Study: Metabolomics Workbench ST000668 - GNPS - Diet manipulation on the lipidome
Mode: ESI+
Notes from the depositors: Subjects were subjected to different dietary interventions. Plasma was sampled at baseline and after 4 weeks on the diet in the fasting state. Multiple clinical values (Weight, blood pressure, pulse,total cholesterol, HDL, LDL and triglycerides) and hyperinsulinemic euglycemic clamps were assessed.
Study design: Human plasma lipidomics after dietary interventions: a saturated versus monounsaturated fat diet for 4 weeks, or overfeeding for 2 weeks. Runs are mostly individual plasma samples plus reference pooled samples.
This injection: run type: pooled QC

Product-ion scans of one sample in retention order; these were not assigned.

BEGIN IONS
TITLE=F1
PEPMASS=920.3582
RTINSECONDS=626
615.8967 100
614.8939 82
613.8900 28
616.8980 3
END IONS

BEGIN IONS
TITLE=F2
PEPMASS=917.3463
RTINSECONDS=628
917.3384 100
612.8812 100
613.8873 92
611.8770 31
614.8949 24
914.4017 6
610.9196 4
END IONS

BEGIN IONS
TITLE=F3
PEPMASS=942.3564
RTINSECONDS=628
612.8830 100
613.8892 61
942.3526 30
611.8770 12
614.8930 7
917.3393 6
END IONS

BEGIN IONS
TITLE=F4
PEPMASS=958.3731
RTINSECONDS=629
958.3710 100
942.3530 27
612.8814 10
59.0631 7
613.8892 5
611.8787 2
END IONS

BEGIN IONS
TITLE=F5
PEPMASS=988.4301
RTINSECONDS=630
988.4264 100
958.3705 12
88.1137 11
942.3551 1
985.2534 1
89.1163 1
END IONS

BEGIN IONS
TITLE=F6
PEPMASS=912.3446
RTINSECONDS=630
613.8903 100
608.8596 100
609.8660 89
607.8532 82
610.8719 61
611.8771 43
612.8838 27
606.8449 5
END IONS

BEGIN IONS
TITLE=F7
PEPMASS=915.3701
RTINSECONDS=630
611.8773 100
610.8708 96
612.8837 70
912.3130 31
613.8903 30
609.8659 18
608.8597 9
607.8536 7
614.8924 3
END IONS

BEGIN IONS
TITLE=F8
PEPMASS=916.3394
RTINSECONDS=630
611.8759 100
916.3333 99
612.8824 81
613.8890 39
610.8708 22
614.8935 4
END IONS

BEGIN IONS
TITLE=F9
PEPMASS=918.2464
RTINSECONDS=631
613.8884 100
612.8828 48
614.8961 32
611.8761 11
615.8937 6
615.5103 5
916.3356 5
915.4053 4
END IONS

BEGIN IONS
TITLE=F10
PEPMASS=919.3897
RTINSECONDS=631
613.8879 100
614.8921 96
615.9009 12
612.8846 9
END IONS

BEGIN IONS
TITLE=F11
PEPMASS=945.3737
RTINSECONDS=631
614.8936 100
945.3745 84
613.8892 58
919.3503 25
919.2761 7
615.8964 7
612.8855 5
END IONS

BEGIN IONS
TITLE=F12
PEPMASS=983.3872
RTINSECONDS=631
945.3732 100
614.8915 23
613.8894 11
983.3946 10
919.3546 8
END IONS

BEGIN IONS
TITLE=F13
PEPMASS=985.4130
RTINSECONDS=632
945.3705 100
985.4086 58
983.3955 20
614.8919 18
88.1125 10
613.8896 8
919.3507 6
983.2659 3
END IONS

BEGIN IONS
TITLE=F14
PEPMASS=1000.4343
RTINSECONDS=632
985.4046 100
945.3703 83
1000.4260 57
983.3928 18
614.8941 15
613.8894 9
102.1279 7
983.2592 5
919.3619 4
END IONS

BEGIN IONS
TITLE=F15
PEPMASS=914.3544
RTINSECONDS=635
610.8719 100
609.8650 87
611.8776 73
612.8835 39
613.8889 15
608.8571 8
END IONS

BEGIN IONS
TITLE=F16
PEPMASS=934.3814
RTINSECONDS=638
579.5316 100
934.3798 35
629.9171 16
694.5363 15
478.3872 10
613.8909 9
515.4103 9
492.4014 5
391.2796 3
329.2156 3
END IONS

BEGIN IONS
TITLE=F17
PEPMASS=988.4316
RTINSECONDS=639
579.5327 100
934.3771 70
629.9155 37
613.8892 20
694.5371 18
988.4266 16
478.3840 11
515.4075 11
934.2993 6
391.2863 5
END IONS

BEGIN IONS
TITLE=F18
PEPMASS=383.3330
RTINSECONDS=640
383.3286 100
130.1573 86
143.1537 44
143.1157 3
119.0839 3
END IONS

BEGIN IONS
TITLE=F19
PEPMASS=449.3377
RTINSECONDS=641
413.2650 100
59.0616 23
383.3307 23
149.0231 9
301.1432 8
191.0685 3
END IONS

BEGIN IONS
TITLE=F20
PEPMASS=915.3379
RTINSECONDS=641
915.3298 100
413.2648 84
611.8742 29
610.8718 22
383.3305 18
612.8823 18
613.8904 11
449.3326 6
436.3463 6
449.2861 5
END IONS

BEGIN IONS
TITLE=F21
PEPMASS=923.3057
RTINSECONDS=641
923.3035 100
915.3278 47
413.2652 16
611.8762 15
610.8681 14
612.8817 10
383.3294 4
613.8935 4
915.2591 2
END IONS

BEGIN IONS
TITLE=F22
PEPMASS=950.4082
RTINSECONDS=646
950.4068 100
645.9464 46
613.8895 22
646.9492 4
644.9396 3
614.8920 2
612.8842 2
END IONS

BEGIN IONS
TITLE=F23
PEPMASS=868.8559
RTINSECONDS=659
581.5388 100
580.5362 97
579.5341 42
END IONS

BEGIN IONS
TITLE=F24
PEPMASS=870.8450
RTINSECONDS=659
581.5404 100
580.5368 74
582.5435 36
868.8197 30
583.5460 22
579.5333 21
END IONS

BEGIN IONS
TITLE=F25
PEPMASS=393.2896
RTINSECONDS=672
149.0231 100
391.2842 11
167.0337 10
279.1594 5
150.0262 3
END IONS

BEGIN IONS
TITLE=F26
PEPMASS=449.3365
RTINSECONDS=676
59.0624 100
449.3381 60
END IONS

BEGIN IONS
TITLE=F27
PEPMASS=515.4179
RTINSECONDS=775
515.4117 100
329.2153 42
143.0153 39
125.1074 20
455.2186 17
342.9699 14
437.2065 10
414.2671 8
178.9609 8
55.0199 7
END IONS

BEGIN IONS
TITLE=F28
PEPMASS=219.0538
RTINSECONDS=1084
98.9766 100
195.0204 86
177.0418 78
134.9950 56
177.0097 52
56.9658 49
116.9849 46
195.0558 38
71.9519 27
200.0585 13
END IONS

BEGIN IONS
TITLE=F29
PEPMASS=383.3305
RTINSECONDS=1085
383.3318 100
195.0149 37
237.0972 36
219.0934 33
195.0505 32
237.0618 26
177.0414 22
130.9317 21
279.1121 17
279.1464 13
END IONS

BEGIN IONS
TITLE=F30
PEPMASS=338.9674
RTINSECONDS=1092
292.9835 100
195.0169 88
237.0633 76
177.0063 70
338.9664 62
279.0745 44
237.0279 43
335.0338 33
274.9745 27
219.0532 21
END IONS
